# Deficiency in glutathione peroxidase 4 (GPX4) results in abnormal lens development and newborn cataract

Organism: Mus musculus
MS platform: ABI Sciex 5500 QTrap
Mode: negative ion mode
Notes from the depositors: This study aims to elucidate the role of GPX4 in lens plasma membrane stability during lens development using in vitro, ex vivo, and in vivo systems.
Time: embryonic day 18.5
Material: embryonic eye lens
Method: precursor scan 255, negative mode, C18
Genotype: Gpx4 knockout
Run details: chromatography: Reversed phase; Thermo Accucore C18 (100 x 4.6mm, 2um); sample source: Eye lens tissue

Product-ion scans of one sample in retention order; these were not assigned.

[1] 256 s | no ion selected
- 322.09:101
- 341.06:120
- 359.00:166
- 378.69:46
- 386.60:28
- 419.29:41
- 422.85:23
- 461.83:69
- 480.50:253
- 490.80:37
- 524.93:74
- 540.42:999
- 588.75:115

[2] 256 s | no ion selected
- 302.90:521
- 314.62:25
- 319.19:138
- 335.50:151
- 358.76:94
- 376.57:63
- 384.00:113
- 392.82:63
- 399.00:25
- 402.27:113
- 407.85:126
- 416.00:113
- 425.40:75
- 436.82:63
- 444.36:119
- 452.29:38
- 463.25:69
- 475.50:38
- 480.10:157
- 530.50:82
- 540.33:999
- 573.85:31
- 714.00:25

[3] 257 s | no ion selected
- 302.89:65
- 319.67:70
- 326.20:20
- 336.00:20
- 352.50:90
- 360.00:40
- 366.60:30
- 376.00:40
- 380.00:60
- 391.00:45
- 399.67:25
- 444.24:191
- 455.00:45
- 465.00:60
- 480.15:176
- 490.07:110
- 497.36:25
- 514.36:25
- 537.00:20
- 540.44:999
- 798.00:60

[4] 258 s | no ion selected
- 301.25:76
- 324.27:85
- 338.90:71
- 362.40:142
- 370.91:38
- 392.27:85
- 403.31:66
- 409.18:47
- 444.76:289
- 452.67:38
- 480.69:161
- 514.00:43
- 521.40:28
- 532.22:90
- 540.37:999
- 553.00:128
- 758.54:43

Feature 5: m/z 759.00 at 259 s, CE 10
- 304.96:291
- 344.98:228
- 346.97:278
- 376.92:183
- 404.94:259
- 428.89:240
- 438.98:171
- 453.01:253
- 456.94:259
- 462.93:202
- 466.95:436
- 470.95:177
- 472.94:177
- 482.93:316
- 494.92:651
- 510.86:234
- 512.91:266
- 515.05:398
- 529.07:177
- 530.89:177
- 552.88:272
- 554.99:272
- 570.89:177
- 574.93:183
- 578.87:297
- 590.83:215
- 598.94:335
- 614.85:209
- 618.90:196
- 638.86:316
- 658.87:297
- 678.91:398
- 698.82:303
- 718.91:443
- 738.88:538
- 758.87:999

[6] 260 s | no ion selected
- 302.75:24
- 322.40:24
- 339.20:59
- 359.00:143
- 379.18:83
- 387.60:101
- 400.64:74
- 444.58:27
- 453.15:27
- 480.42:164
- 491.00:45
- 540.25:999
- 557.80:48
- 578.50:21
- 588.60:36
- 727.43:33
- 868.40:21

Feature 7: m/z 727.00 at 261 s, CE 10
- 307.10:321
- 327.11:384
- 384.95:241
- 394.97:232
- 406.97:437
- 422.98:339
- 432.91:277
- 434.92:410
- 452.93:321
- 460.97:277
- 472.96:410
- 474.90:259
- 478.94:268
- 480.92:392
- 496.94:339
- 500.87:446
- 502.90:419
- 505.00:241
- 514.95:285
- 522.93:464
- 526.94:241
- 539.09:562
- 542.92:660
- 546.99:241
- 562.93:348
- 566.87:232
- 582.94:464
- 602.97:241
- 606.93:500
- 626.92:446
- 640.97:268
- 646.88:285
- 666.90:749
- 686.82:357
- 706.88:562
- 726.90:999

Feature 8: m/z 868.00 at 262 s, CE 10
- 323.03:219
- 444.98:250
- 450.95:250
- 460.89:421
- 473.91:172
- 482.86:172
- 509.91:999
- 523.92:406
- 525.75:187
- 549.92:406
- 556.95:453
- 559.93:219
- 589.87:187
- 594.88:187
- 597.93:219
- 600.05:250
- 603.87:281
- 605.95:203
- 615.91:421
- 623.95:531
- 630.96:250
- 639.89:187
- 641.91:265
- 661.90:203
- 669.88:187
- 676.10:187
- 679.90:203
- 687.89:343
- 701.84:297
- 723.85:281
- 727.95:219
- 767.92:375
- 829.74:203
- 847.86:187
- 849.72:359
- 867.93:578

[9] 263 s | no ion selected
- 315.40:66
- 321.10:91
- 341.00:44
- 358.73:102
- 363.29:40
- 379.69:51
- 399.15:33
- 418.53:40
- 443.40:26
- 480.42:293
- 490.20:55
- 511.75:29
- 540.47:999
- 737.40:110
- 789.40:22

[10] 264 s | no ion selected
- 324.75:39
- 339.45:137
- 358.92:98
- 362.88:69
- 388.60:29
- 410.75:108
- 426.24:137
- 445.30:103
- 452.20:39
- 480.42:171
- 490.60:29
- 540.24:999
- 560.75:73
- 778.87:127
- 794.00:39

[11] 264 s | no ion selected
- 302.86:40
- 387.38:77
- 419.31:47
- 425.83:30
- 444.07:34
- 463.16:235
- 480.62:172
- 500.60:20
- 524.24:94
- 528.18:34
- 532.38:44
- 540.29:999

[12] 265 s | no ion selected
- 315.00:25
- 321.00:38
- 340.00:89
- 358.18:29
- 383.00:25
- 387.20:25
- 391.40:38
- 419.11:22
- 443.41:41
- 480.24:121
- 490.81:51
- 532.27:38
- 540.33:999
- 585.67:45
- 793.15:35
